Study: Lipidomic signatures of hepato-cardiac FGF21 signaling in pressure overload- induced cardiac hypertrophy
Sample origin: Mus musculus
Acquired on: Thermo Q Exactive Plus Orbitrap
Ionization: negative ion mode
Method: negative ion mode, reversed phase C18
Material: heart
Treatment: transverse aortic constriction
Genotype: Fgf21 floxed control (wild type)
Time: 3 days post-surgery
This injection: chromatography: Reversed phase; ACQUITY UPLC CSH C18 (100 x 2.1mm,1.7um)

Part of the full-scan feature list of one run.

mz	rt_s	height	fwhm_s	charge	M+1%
427.021	526	7.9e4	77	-	-
287.013	526	7.4e4	37	-	-
689.063	526	7.1e4	8	-	-
245.003	526	7.0e4	6	-	-
272.999	526	6.8e4	4	-	-
285.017	526	6.1e4	20	-	-
898.461	526	2.2e5	13	-	-
415.022	526	1.3e5	78	-	-
180.988	526	1.1e5	33	-	-
162.998	526	9.2e4	38	-	-
208.984	526	7.1e4	7	-	-
441.037	526	7.0e4	8	-	-
379.041	526	6.2e4	10	-	-
577.012	526	5.9e4	10	-	-
718.541	527	1.9e5	9	-	-
437.023	527	1.3e5	35	-	-
383.016	527	1.2e5	31	-	-
892.539	527	1.1e5	12	-	-
223.019	527	9.6e4	38	-	-
353.025	527	9.3e4	39	-	-
194.923	527	8.2e4	51	-	-
1482.090	527	8.1e4	7	-	-
211.018	527	7.5e4	4	-	-
467.014	527	7.0e4	31	-	-
431.033	527	6.8e4	12	-	-
236.999	527	6.2e4	5	-	-
399.010	528	8.6e4	6	-	-
365.025	528	8.3e4	28	-	-
353.005	528	8.1e4	37	-	-
255.026	528	7.3e4	32	-	-
216.992	528	6.9e4	46	-	-
407.015	528	6.2e4	8	-	-
575.035	528	6.0e4	12	-	-
397.031	528	8.8e4	43	-	-
615.046	528	8.4e4	67	-	-
313.012	528	7.4e4	11	-	-
348.993	528	7.2e4	18	-	-
180.991	528	6.6e4	41	-	-
471.009	528	6.4e4	34	-	-
449.006	528	6.3e4	10	-	-
675.029	528	6.3e4	5	-	-
927.491	529	1.7e5	10	1	57
308.998	529	9.5e4	26	-	-
782.573	529	9.3e4	11	-	-
1483.094	529	9.0e4	6	-	-
611.034	529	8.6e4	33	-	-
320.998	529	8.3e4	22	-	-
477.018	529	7.7e4	59	-	-
253.010	529	7.5e4	35	-	-
215.013	529	7.4e4	74	-	-
625.031	529	6.9e4	18	-	-
605.044	529	6.6e4	27	-	-
199.001	529	6.0e4	6	-	-
241.010	529	1.7e5	34	-	-
926.493	529	1.2e5	12	-	-
557.025	529	8.1e4	39	-	-
245.004	529	8.1e4	5	-	-
719.544	529	7.8e4	14	-	-
768.533	529	7.7e4	11	-	-
347.014	529	7.6e4	16	-	-
527.015	529	6.9e4	62	-	-
851.601	529	6.0e4	9	-	-
169.007	529	5.9e4	29	-	-
683.035	529	5.9e4	20	-	-
355.020	530	1.6e5	42	-	-
247.000	530	1.3e5	38	-	-
226.994	530	1.3e5	37	-	-
487.021	530	1.2e5	8	-	-
200.118	530	1.1e5	31	-	-
503.016	530	8.0e4	13	-	-
461.044	530	7.7e4	38	-	-
255.006	530	7.4e4	31	-	-
597.055	530	7.0e4	29	-	-
607.059	530	5.9e4	17	-	-
814.598	531	1.9e5	12	1	47
323.014	531	1.6e5	33	-	-
192.988	531	1.0e5	39	-	-
429.037	531	8.8e4	31	-	-
846.548	531	8.6e4	9	-	-
893.541	531	8.0e4	11	-	-
230.987	531	7.7e4	7	-	-
473.005	531	6.3e4	28	-	-
850.598	532	9.9e4	16	-	-
307.002	532	7.7e4	31	-	-
445.012	532	7.6e4	23	-	-
260.999	532	6.5e4	21	-	-
340.860	533	1.4e5	22	-	-
186.998	533	1.1e5	41	-	-
179.011	533	6.0e4	22	-	-
579.028	533	8.4e4	89	-	-
204.989	533	8.0e4	26	-	-
363.009	533	6.7e4	39	-	-
633.037	534	9.1e4	27	-	-
205.009	534	8.6e4	24	-	-
230.988	534	8.4e4	6	-	-
367.021	534	8.1e4	31	-	-
399.027	534	7.9e4	63	-	-
264.991	534	7.7e4	40	-	-
168.990	534	7.4e4	12	-	-
277.011	534	6.4e4	15	-	-
